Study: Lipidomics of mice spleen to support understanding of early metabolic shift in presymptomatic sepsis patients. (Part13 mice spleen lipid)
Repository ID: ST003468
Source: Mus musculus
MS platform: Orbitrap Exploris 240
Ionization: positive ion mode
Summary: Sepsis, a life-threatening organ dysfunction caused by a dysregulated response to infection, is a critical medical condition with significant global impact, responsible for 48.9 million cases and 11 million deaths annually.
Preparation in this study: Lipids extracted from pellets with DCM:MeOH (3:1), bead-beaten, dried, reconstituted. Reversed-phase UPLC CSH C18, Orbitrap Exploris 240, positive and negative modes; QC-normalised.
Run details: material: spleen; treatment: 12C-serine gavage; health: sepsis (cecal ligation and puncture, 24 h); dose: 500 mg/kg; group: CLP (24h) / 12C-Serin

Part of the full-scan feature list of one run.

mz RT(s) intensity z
749.589 607 6.7e5 -
586.520 607 2.2e5 1
726.543 608 7.5e5 1
304.300 608 2.6e5 -
728.603 608 3.8e5 1
1031.279 608 2.2e5 -
748.586 609 1.5e6 -
794.606 609 8.7e5 1
1026.283 610 7.4e5 1
750.589 610 3.6e5 1
564.535 610 2.9e5 1
991.188 610 2.8e5 1
1012.268 610 1.9e6 1
1005.167 610 6.1e5 1
824.557 610 5.3e5 1
870.553 610 4.5e5 1
412.778 610 2.9e5 2
787.680 610 2.3e5 -
876.573 610 2.2e5 -
1040.300 611 7.5e5 1
834.599 611 2.5e5 -
938.538 611 2.3e5 1
990.188 611 2.2e5 -
786.696 612 5.7e5 1
786.676 612 3.9e5 -
740.519 613 3.1e5 1
663.495 614 3.4e5 1
613.481 615 2.9e5 -
679.471 615 2.7e5 -
608.525 616 4.6e5 1
658.541 616 4.5e5 1
776.559 616 2.8e5 -
757.552 616 2.0e5 -
1072.234 617 6.5e5 1
1100.266 617 9.1e5 1
728.230 617 2.8e5 -
862.632 618 5.1e5 1
350.892 621 2.4e5 -
288.922 621 2.2e5 -
779.250 623 7.2e5 1
802.284 623 6.2e5 1
214.918 623 2.5e5 -
1104.171 624 4.7e5 1
760.237 624 3.5e5 -
848.234 624 2.4e5 -
1163.231 624 2.0e5 -
857.147 625 1.2e6 1
890.282 625 6.0e5 1
820.584 625 4.7e5 -
282.905 625 3.0e5 -
982.312 625 2.9e5 1
926.253 626 4.0e5 1
839.173 626 3.6e5 -
841.173 626 3.4e5 -
512.416 627 2.1e5 -
876.267 627 2.1e6 1
855.150 627 1.6e6 1
761.239 627 3.6e5 -
476.307 627 2.4e5 -
1024.215 627 2.3e5 -
745.622 628 1.0e6 1
686.550 628 7.0e5 -
842.647 628 5.4e5 -
813.521 628 4.8e5 -
236.168 628 2.5e5 -
1044.335 629 9.9e5 1
807.508 629 3.9e5 -
753.563 629 3.6e5 -
509.585 629 3.6e5 -
867.471 629 2.6e5 -
1039.315 629 1.4e6 -
371.241 629 3.9e5 -
719.578 630 1.7e6 1
1025.299 630 1.0e6 -
704.413 630 6.5e5 -
227.450 630 4.5e5 -
629.455 630 4.4e5 -
726.540 630 4.3e5 -
528.411 630 3.4e5 -
1019.217 631 2.0e6 1
963.254 631 1.5e6 1
806.502 631 1.0e6 -
508.582 631 9.9e5 -
359.028 631 9.8e5 1
852.509 631 8.0e5 1
1012.303 631 6.9e5 1
268.978 631 6.1e5 -
308.026 631 5.6e5 -
285.010 631 5.0e5 -
770.606 631 4.0e5 -
429.089 631 2.9e5 -
609.527 631 2.4e5 -
203.086 631 1.4e6 -
999.180 631 1.1e6 1
736.473 631 1.1e6 -
841.644 631 8.7e5 -
848.505 631 8.4e5 1
874.487 631 6.7e5 -
1432.002 631 4.9e5 -
249.576 631 4.5e5 -
249.826 631 4.4e5 -
249.569 631 3.5e5 -
299.062 632 9.8e5 -
355.070 632 9.6e5 -
812.518 632 8.4e5 -
748.543 632 6.7e5 1
225.043 632 3.2e5 -
250.075 632 3.1e5 -
445.120 632 2.9e5 -
440.358 632 2.8e5 -
666.463 633 1.8e6 -
778.588 633 1.1e6 1
695.498 633 1.1e6 -
772.566 633 5.4e5 -
607.393 633 4.6e5 -
668.618 633 4.2e5 -
1060.349 633 3.8e5 -
851.522 633 3.7e5 -
1325.900 633 3.7e5 -
356.070 633 3.9e5 -
627.534 633 3.4e5 -
734.529 633 3.4e5 -
1399.878 633 3.2e5 -
766.541 633 3.2e5 -
781.573 633 2.9e5 -
1384.972 634 2.0e6 1
766.581 634 1.5e6 -
965.251 634 8.0e5 -
1366.865 634 5.4e5 -
1413.003 634 4.5e5 1
681.523 634 4.1e5 -
1427.020 634 3.9e5 1
304.300 634 2.9e5 -
694.496 635 2.1e6 -
711.521 635 1.3e6 -
737.477 635 5.1e5 -
696.504 635 4.0e5 -
344.228 635 2.4e5 -
665.492 635 2.0e5 -
1363.856 635 1.8e6 1
1049.200 635 2.9e5 -
797.579 635 2.6e5 -
721.507 636 2.1e6 -
749.588 636 1.5e6 -
688.446 636 3.8e5 -
753.563 636 3.1e5 -
701.450 636 2.8e5 -
283.175 636 2.6e5 -
239.149 636 2.4e5 -
1048.202 637 3.9e5 -
214.918 638 2.8e5 -
816.550 638 2.9e5 -
820.622 639 6.9e5 1
228.105 639 2.4e5 -
537.535 642 2.2e5 -
1013.263 642 3.3e5 -
1012.263 642 3.2e5 -
540.535 643 5.1e5 1
282.905 644 2.9e5 -
415.212 644 2.5e5 -
758.571 644 2.1e5 -
744.591 645 3.5e5 -
1014.262 646 2.9e5 1
822.637 652 1.9e6 1
350.892 652 2.0e5 -
742.573 653 5.6e5 1
862.252 654 4.4e5 1
838.217 654 4.2e5 1
662.572 654 4.4e5 1
634.541 655 1.8e6 1
766.536 655 5.9e5 -
774.601 656 1.4e6 1
676.589 656 3.0e5 1
655.470 657 1.2e6 1
836.617 657 5.6e5 1
639.496 657 1.3e6 1
834.599 657 2.1e5 -
794.607 658 5.1e5 1
767.538 658 3.0e5 -
747.566 660 2.4e5 -
371.240 660 3.0e5 1
878.245 660 2.5e5 -
774.541 661 5.5e5 1
771.572 662 2.7e5 -
879.246 662 2.3e5 -
880.244 662 2.1e5 1
798.541 663 3.7e5 1
768.588 665 8.2e5 1
670.188 667 1.4e6 1
775.254 667 2.2e5 1
746.694 667 2.0e5 1
969.206 668 4.3e5 1
774.252 669 2.8e5 -
800.617 670 2.6e5 1
1101.266 670 4.8e5 1
968.205 670 4.7e5 -
782.569 670 2.1e5 -
1044.204 671 1.5e6 1
1073.236 671 2.9e5 1
1100.266 673 5.1e5 -
